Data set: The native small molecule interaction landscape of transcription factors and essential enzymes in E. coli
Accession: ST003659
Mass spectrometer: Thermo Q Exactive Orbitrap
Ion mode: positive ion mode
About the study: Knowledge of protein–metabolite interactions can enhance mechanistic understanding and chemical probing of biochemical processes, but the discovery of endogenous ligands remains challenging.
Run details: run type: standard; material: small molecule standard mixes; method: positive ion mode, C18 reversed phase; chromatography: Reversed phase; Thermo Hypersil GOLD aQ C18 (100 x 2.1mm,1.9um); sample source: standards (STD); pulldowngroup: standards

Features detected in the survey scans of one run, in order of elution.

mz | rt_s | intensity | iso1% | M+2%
203.106 | 295 | 3.2e4 | - | -
241.038 | 295 | 3.1e4 | - | -
362.927 | 295 | 2.7e4 | - | -
369.173 | 295 | 2.5e4 | - | -
299.062 | 296 | 2.2e5 | - | -
297.083 | 296 | 1.9e5 | - | -
395.241 | 296 | 1.6e5 | - | -
355.249 | 296 | 1.1e5 | - | -
427.178 | 296 | 7.3e4 | - | -
411.094 | 296 | 7.0e4 | - | -
373.259 | 296 | 6.9e4 | - | -
313.078 | 296 | 4.1e4 | - | -
299.163 | 296 | 3.9e4 | - | -
387.275 | 296 | 3.4e4 | - | -
301.076 | 296 | 3.3e4 | - | -
356.070 | 296 | 2.5e4 | - | -
227.022 | 296 | 2.5e4 | - | -
407.185 | 296 | 2.5e4 | - | -
253.253 | 296 | 2.2e4 | - | -
315.157 | 297 | 9.4e4 | - | -
399.251 | 297 | 7.5e4 | - | -
309.152 | 297 | 4.4e4 | - | -
393.100 | 297 | 3.5e4 | - | -
311.147 | 297 | 2.6e4 | - | -
256.235 | 297 | 2.6e4 | - | -
221.190 | 298 | 1.6e5 | - | -
294.178 | 298 | 2.9e4 | - | -
343.158 | 298 | 2.5e4 | - | -
206.167 | 299 | 2.8e5 | - | -
233.190 | 299 | 3.5e4 | - | -
175.112 | 299 | 2.7e4 | - | -
180.984 | 299 | 2.6e4 | - | -
241.198 | 299 | 2.5e4 | - | -
421.295 | 299 | 2.5e4 | - | -
225.091 | 299 | 2.2e4 | - | -
519.144 | 300 | 2.1e5 | 35 | -
339.289 | 300 | 4.4e4 | - | -
379.246 | 300 | 3.6e4 | - | -
278.154 | 300 | 2.9e4 | - | -
261.185 | 300 | 2.6e4 | - | -
257.211 | 301 | 6.2e4 | - | -
271.274 | 301 | 5.4e4 | - | -
297.204 | 301 | 5.4e4 | - | -
323.915 | 301 | 3.6e4 | - | -
219.138 | 301 | 3.5e4 | - | -
245.011 | 301 | 2.6e4 | - | -
303.232 | 301 | 2.5e4 | - | -
349.199 | 301 | 2.3e4 | - | -
271.181 | 301 | 2.2e4 | - | -
199.097 | 301 | 1.9e4 | - | -
320.164 | 303 | 1.7e5 | 29 | -
181.086 | 303 | 9.4e4 | - | -
349.236 | 303 | 4.2e4 | - | -
370.217 | 303 | 4.1e4 | - | -
439.212 | 303 | 3.7e4 | - | -
279.094 | 303 | 2.4e4 | - | -
310.238 | 304 | 1.5e5 | - | -
311.240 | 304 | 7.1e4 | - | -
267.174 | 304 | 4.3e4 | - | -
371.227 | 304 | 3.3e4 | - | -
379.284 | 304 | 3.1e4 | - | -
191.000 | 304 | 3.0e4 | - | -
305.156 | 304 | 2.6e4 | - | -
275.200 | 304 | 2.4e4 | - | -
263.164 | 304 | 2.1e4 | - | -
201.127 | 305 | 8.6e4 | - | -
211.095 | 305 | 2.5e4 | - | -
155.070 | 305 | 2.2e4 | - | -
351.251 | 306 | 1.6e5 | 22 | -
253.216 | 306 | 1.2e5 | 21 | 22
257.151 | 306 | 1.1e5 | - | -
252.196 | 306 | 7.9e4 | - | -
357.299 | 306 | 6.9e4 | - | -
247.227 | 306 | 5.7e4 | - | -
293.247 | 306 | 4.5e4 | - | -
335.095 | 306 | 4.3e4 | - | -
395.278 | 306 | 3.9e4 | - | -
401.198 | 306 | 3.8e4 | - | -
281.137 | 306 | 2.7e4 | - | -
467.876 | 306 | 2.5e4 | - | -
321.204 | 306 | 2.4e4 | - | -
383.189 | 307 | 5.5e4 | - | -
243.138 | 308 | 1.7e5 | - | -
323.220 | 308 | 1.1e5 | - | -
315.253 | 308 | 7.6e4 | - | -
278.118 | 308 | 6.6e4 | - | -
197.132 | 308 | 5.9e4 | - | -
373.168 | 308 | 3.6e4 | - | -
437.226 | 308 | 3.3e4 | - | -
388.285 | 308 | 3.2e4 | - | -
279.121 | 308 | 2.8e4 | - | -
209.128 | 308 | 2.3e4 | - | -
343.194 | 308 | 2.1e4 | - | -
387.146 | 309 | 2.2e5 | - | -
287.222 | 309 | 1.8e5 | - | -
258.243 | 309 | 1.7e5 | - | -
304.300 | 309 | 1.5e5 | - | -
304.248 | 309 | 1.1e5 | - | -
341.141 | 309 | 4.1e4 | - | -
229.159 | 309 | 3.2e4 | - | -
293.229 | 309 | 2.9e4 | - | -
193.970 | 309 | 2.6e4 | - | -
251.975 | 309 | 2.4e4 | - | -
389.230 | 309 | 2.2e4 | - | -
405.299 | 309 | 1.9e4 | - | -
358.196 | 310 | 1.6e5 | - | -
226.159 | 310 | 8.1e4 | - | -
409.256 | 310 | 6.3e4 | - | -
369.264 | 310 | 4.0e4 | - | -
345.137 | 310 | 3.2e4 | - | -
339.198 | 310 | 2.4e4 | - | -
268.154 | 310 | 2.4e4 | - | -
442.301 | 310 | 2.4e4 | - | -
235.097 | 310 | 2.3e4 | - | -
304.942 | 310 | 2.0e4 | - | -
403.233 | 311 | 2.5e5 | - | -
282.279 | 311 | 1.6e5 | 20 | -
262.123 | 311 | 1.6e5 | - | -
329.159 | 311 | 1.2e5 | - | -
260.107 | 311 | 1.1e5 | - | -
170.368 | 311 | 7.3e4 | - | -
263.127 | 311 | 6.0e4 | - | -
269.138 | 311 | 3.9e4 | - | -
223.133 | 311 | 3.6e4 | - | -
271.209 | 311 | 3.3e4 | - | -
249.221 | 311 | 3.1e4 | - | -
369.300 | 311 | 3.1e4 | - | -
513.233 | 311 | 2.9e4 | - | -
359.316 | 311 | 2.9e4 | - | -
416.215 | 311 | 2.8e4 | - | -
185.081 | 311 | 2.8e4 | - | -
387.275 | 311 | 2.7e4 | - | -
203.179 | 311 | 2.7e4 | - | -
325.163 | 311 | 2.6e4 | - | -
413.363 | 311 | 2.5e4 | - | -
417.322 | 311 | 2.4e4 | - | -
334.171 | 311 | 2.3e4 | - | -
224.128 | 312 | 2.3e5 | - | -
298.274 | 312 | 4.7e4 | - | -
437.195 | 312 | 4.1e4 | - | -
409.294 | 312 | 3.9e4 | - | -
179.143 | 312 | 3.2e4 | - | -
242.284 | 312 | 3.2e4 | - | -
245.175 | 312 | 3.1e4 | - | -
397.276 | 312 | 2.6e4 | - | -
265.143 | 312 | 2.4e4 | - | -
154.956 | 313 | 3.5e4 | - | -
264.196 | 314 | 5.8e4 | - | -
435.309 | 314 | 3.5e4 | - | -
377.304 | 314 | 2.5e4 | - | -
465.321 | 314 | 2.3e4 | - | -
319.225 | 315 | 7.1e4 | - | -
329.211 | 315 | 4.6e4 | - | -
214.217 | 315 | 4.6e4 | - | -
177.993 | 315 | 3.7e4 | - | -
226.098 | 315 | 3.5e4 | - | -
365.268 | 316 | 9.2e4 | - | -
261.185 | 316 | 8.9e4 | - | -
423.309 | 316 | 5.5e4 | - | -
228.269 | 316 | 4.4e4 | - | -
397.202 | 316 | 2.9e4 | - | -
308.294 | 317 | 4.8e4 | - | -
347.294 | 317 | 4.3e4 | - | -
316.285 | 317 | 3.6e4 | - | -
433.331 | 317 | 2.9e4 | - | -
383.316 | 317 | 2.8e4 | - | -
408.192 | 318 | 2.0e5 | - | -
223.206 | 318 | 7.6e4 | - | -
324.290 | 318 | 5.3e4 | - | -
766.437 | 318 | 5.3e4 | - | -
280.235 | 318 | 3.8e4 | - | -
421.294 | 318 | 3.4e4 | - | -
173.132 | 318 | 3.0e4 | - | -
385.203 | 318 | 2.8e4 | - | -
354.336 | 319 | 3.1e5 | 30 | -
393.231 | 319 | 2.8e5 | 29 | -
231.211 | 319 | 2.8e5 | 22 | -
363.153 | 319 | 2.5e5 | 21 | 34
639.531 | 319 | 2.4e5 | - | -
221.809 | 319 | 2.3e5 | - | -
161.132 | 319 | 2.0e5 | - | -
381.163 | 319 | 1.6e5 | - | -
173.961 | 319 | 1.5e5 | - | -
315.286 | 319 | 1.5e5 | - | -
430.913 | 319 | 1.4e5 | - | -
371.187 | 319 | 1.3e5 | - | -
340.321 | 319 | 1.2e5 | 35 | -
386.190 | 319 | 1.0e5 | - | -
271.242 | 319 | 9.7e4 | - | -
245.226 | 319 | 9.6e4 | - | -
509.128 | 319 | 9.3e4 | - | -
158.964 | 319 | 8.3e4 | - | -
389.198 | 319 | 7.3e4 | - | -
165.164 | 319 | 7.0e4 | - | -
347.187 | 319 | 6.5e4 | - | -
349.182 | 319 | 6.4e4 | - | -
150.136 | 319 | 6.3e4 | - | -
329.178 | 319 | 5.8e4 | - | -
159.117 | 319 | 4.5e4 | - | -
351.289 | 319 | 3.9e4 | - | -
178.123 | 319 | 3.7e4 | - | -
319.263 | 319 | 3.5e4 | - | -
441.211 | 319 | 3.0e4 | - | -
301.216 | 319 | 3.0e4 | - | -
495.441 | 319 | 2.7e4 | - | -
305.157 | 319 | 2.5e4 | - | -
289.252 | 320 | 8.1e4 | - | -
432.197 | 320 | 6.8e4 | - | -
379.320 | 320 | 5.3e4 | - | -
369.281 | 320 | 5.0e4 | - | -
285.290 | 320 | 4.8e4 | - | -
382.283 | 320 | 4.0e4 | - | -
363.251 | 320 | 3.9e4 | - | -
413.217 | 320 | 3.7e4 | - | -
171.062 | 320 | 3.3e4 | - | -
287.130 | 321 | 7.9e4 | - | -
286.126 | 321 | 6.8e4 | - | -
273.116 | 321 | 6.1e4 | - | -
397.331 | 321 | 4.9e4 | - | -
349.273 | 321 | 3.9e4 | - | -
335.183 | 321 | 2.7e4 | - | -
436.234 | 321 | 2.5e4 | - | -
355.070 | 322 | 1.6e5 | 25 | -
337.235 | 322 | 1.3e5 | - | -
329.268 | 322 | 9.1e4 | - | -
359.946 | 322 | 3.6e4 | - | -
369.173 | 322 | 3.5e4 | - | -
231.175 | 322 | 3.1e4 | - | -
330.337 | 322 | 2.8e4 | - | -
333.242 | 322 | 2.6e4 | - | -
321.241 | 323 | 1.8e5 | 19 | -
534.240 | 323 | 1.4e5 | 47 | -
299.258 | 323 | 1.3e5 | - | -
343.284 | 323 | 9.1e4 | - | -
372.102 | 323 | 6.3e4 | - | -
533.233 | 323 | 5.9e4 | - | -
343.304 | 323 | 5.6e4 | - | -
401.289 | 323 | 4.7e4 | - | -
373.098 | 323 | 3.8e4 | - | -
429.089 | 323 | 3.5e4 | - | -
313.077 | 323 | 3.4e4 | - | -
513.214 | 323 | 3.3e4 | - | -
429.137 | 323 | 3.1e4 | - | -
307.281 | 323 | 2.9e4 | - | -
177.091 | 323 | 2.8e4 | - | -
311.294 | 324 | 1.6e5 | - | -
443.241 | 324 | 8.8e4 | - | -
423.272 | 324 | 7.6e4 | - | -
371.327 | 324 | 6.4e4 | - | -
421.258 | 324 | 6.2e4 | - | -
333.278 | 324 | 5.4e4 | - | -
383.279 | 324 | 4.9e4 | - | -
283.226 | 324 | 3.8e4 | - | -
268.264 | 324 | 3.6e4 | - | -
794.433 | 326 | 1.8e5 | 51 | -
401.232 | 326 | 4.1e4 | - | -
197.081 | 326 | 2.9e4 | - | -
233.190 | 326 | 2.5e4 | - | -
215.089 | 326 | 2.3e4 | - | -
339.217 | 327 | 2.7e5 | 23 | -
439.142 | 327 | 1.9e5 | 22 | -
323.257 | 327 | 1.1e5 | - | -
243.174 | 327 | 7.5e4 | - | -
361.237 | 327 | 7.0e4 | - | -
307.225 | 327 | 4.6e4 | - | -
158.964 | 327 | 3.5e4 | - | -
328.321 | 327 | 2.4e4 | - | -
225.043 | 328 | 2.5e5 | - | -
258.279 | 328 | 2.1e5 | 14 | -
171.029 | 328 | 2.0e5 | - | -
335.096 | 328 | 1.8e5 | - | -
361.199 | 328 | 1.6e5 | - | -
241.038 | 328 | 1.2e5 | - | -
239.059 | 328 | 1.1e5 | - | -
227.022 | 328 | 9.7e4 | - | -
399.214 | 328 | 8.8e4 | - | -
224.063 | 328 | 8.3e4 | - | -
225.061 | 328 | 6.1e4 | - | -
238.078 | 328 | 5.8e4 | - | -
298.347 | 328 | 5.7e4 | - | -
239.076 | 328 | 5.1e4 | - | -
491.232 | 328 | 3.6e4 | - | -
251.047 | 329 | 2.3e5 | - | -
379.283 | 329 | 5.4e4 | - | -
397.294 | 329 | 4.0e4 | - | -
395.315 | 329 | 3.8e4 | - | -
450.322 | 330 | 1.5e5 | - | -
507.205 | 330 | 1.3e5 | - | -
505.189 | 330 | 1.2e5 | - | -
422.290 | 330 | 1.1e5 | - | -
452.339 | 330 | 7.5e4 | - | -
546.401 | 330 | 7.1e4 | - | -
459.272 | 330 | 6.9e4 | - | -
502.375 | 330 | 6.3e4 | - | -
634.453 | 330 | 6.2e4 | - | -
590.427 | 330 | 5.9e4 | - | -
436.306 | 330 | 5.9e4 | - | -
458.348 | 330 | 5.3e4 | - | -
678.480 | 330 | 4.8e4 | - | -
722.506 | 330 | 4.7e4 | - | -
441.321 | 330 | 3.8e4 | - | -
269.230 | 330 | 3.3e4 | - | -
277.143 | 330 | 3.2e4 | - | -
272.258 | 330 | 3.2e4 | - | -
285.279 | 331 | 4.3e4 | - | -
361.311 | 331 | 3.1e4 | - | -
365.195 | 331 | 3.0e4 | - | -
327.272 | 332 | 2.0e5 | 22 | -
407.315 | 332 | 3.0e4 | - | -
409.220 | 333 | 9.8e4 | - | -
303.232 | 333 | 8.1e4 | - | -
363.289 | 333 | 5.5e4 | - | -
165.127 | 333 | 2.8e4 | - | -
355.321 | 333 | 2.7e4 | - | -
331.217 | 334 | 3.9e4 | - | -
455.173 | 334 | 3.4e4 | - | -
350.267 | 334 | 2.9e4 | - | -
323.916 | 334 | 2.6e4 | - | -
249.258 | 334 | 2.6e4 | - | -
250.087 | 335 | 9.0e4 | - | -
167.034 | 335 | 8.9e4 | - | -
232.076 | 335 | 7.3e4 | - | -
283.282 | 335 | 3.2e4 | - | -
383.316 | 335 | 2.7e4 | - | -
285.243 | 336 | 2.6e5 | 20 | -
325.236 | 336 | 2.3e5 | - | -
429.319 | 336 | 2.2e5 | 23 | -
385.294 | 336 | 1.4e5 | 23 | -
380.337 | 336 | 9.8e4 | - | -
303.253 | 336 | 8.6e4 | - | -
407.337 | 336 | 6.3e4 | - | -
381.337 | 336 | 6.1e4 | - | -
561.398 | 336 | 5.3e4 | - | -
211.206 | 336 | 4.8e4 | - | -
425.307 | 336 | 2.6e4 | - | -
437.326 | 336 | 2.5e4 | - | -
269.284 | 336 | 2.3e4 | - | -
600.469 | 337 | 2.8e5 | 33 | -
644.495 | 337 | 1.8e5 | 40 | -
473.346 | 337 | 1.3e5 | 28 | -
688.522 | 337 | 1.1e5 | 36 | -
517.372 | 337 | 7.4e4 | - | -
732.548 | 337 | 5.9e4 | - | -
451.363 | 337 | 5.1e4 | - | -
383.189 | 337 | 4.7e4 | - | -
639.165 | 337 | 4.0e4 | - | -
254.248 | 337 | 3.9e4 | - | -
285.225 | 337 | 3.6e4 | - | -
429.249 | 337 | 3.3e4 | - | -
393.298 | 339 | 1.9e5 | 26 | -
425.235 | 339 | 4.2e4 | - | -
339.326 | 339 | 4.0e4 | - | -
437.289 | 339 | 3.8e4 | - | -
247.206 | 339 | 2.9e4 | - | -
203.107 | 339 | 2.4e4 | - | -
594.301 | 340 | 1.2e5 | 51 | -
399.274 | 340 | 3.1e4 | - | -
197.081 | 340 | 2.9e4 | - | -
335.294 | 341 | 5.3e4 | - | -
393.336 | 341 | 3.7e4 | - | -
428.337 | 342 | 1.3e5 | 35 | -
336.326 | 342 | 7.6e4 | - | -
419.235 | 342 | 5.6e4 | - | -
409.331 | 342 | 3.6e4 | - | -
283.246 | 342 | 3.5e4 | - | -
575.223 | 342 | 3.2e4 | - | -
435.310 | 342 | 3.2e4 | - | -
193.970 | 342 | 2.8e4 | - | -
275.258 | 343 | 1.2e5 | - | -
341.268 | 343 | 9.5e4 | - | -
319.285 | 343 | 8.8e4 | - | -
242.248 | 343 | 7.9e4 | - | -
497.279 | 343 | 6.9e4 | - | -
301.216 | 343 | 5.0e4 | - | -
289.252 | 343 | 3.8e4 | - | -
451.341 | 343 | 3.8e4 | - | -
655.354 | 343 | 3.7e4 | - | -
457.213 | 343 | 3.4e4 | - | -
171.062 | 343 | 2.8e4 | - | -
450.321 | 344 | 1.0e5 | - | -
286.274 | 344 | 6.8e4 | - | -
352.321 | 344 | 3.4e4 | - | -
715.197 | 345 | 1.2e5 | 54 | -
463.341 | 345 | 3.5e4 | - | -
282.251 | 345 | 3.2e4 | - | -
270.251 | 345 | 3.0e4 | - | -
381.280 | 346 | 1.5e5 | - | -
425.287 | 346 | 1.5e5 | - | -
420.332 | 346 | 1.3e5 | - | -
465.357 | 346 | 6.3e4 | - | -
309.242 | 346 | 5.0e4 | - | -
451.378 | 346 | 4.3e4 | - | -
358.285 | 346 | 3.1e4 | - | -
183.080 | 346 | 2.8e4 | - | -
562.359 | 346 | 2.8e4 | - | -
224.107 | 346 | 2.7e4 | - | -
171.138 | 347 | 1.1e5 | - | -
267.232 | 347 | 6.2e4 | - | -
407.352 | 347 | 5.2e4 | - | -
375.326 | 347 | 3.7e4 | - | -
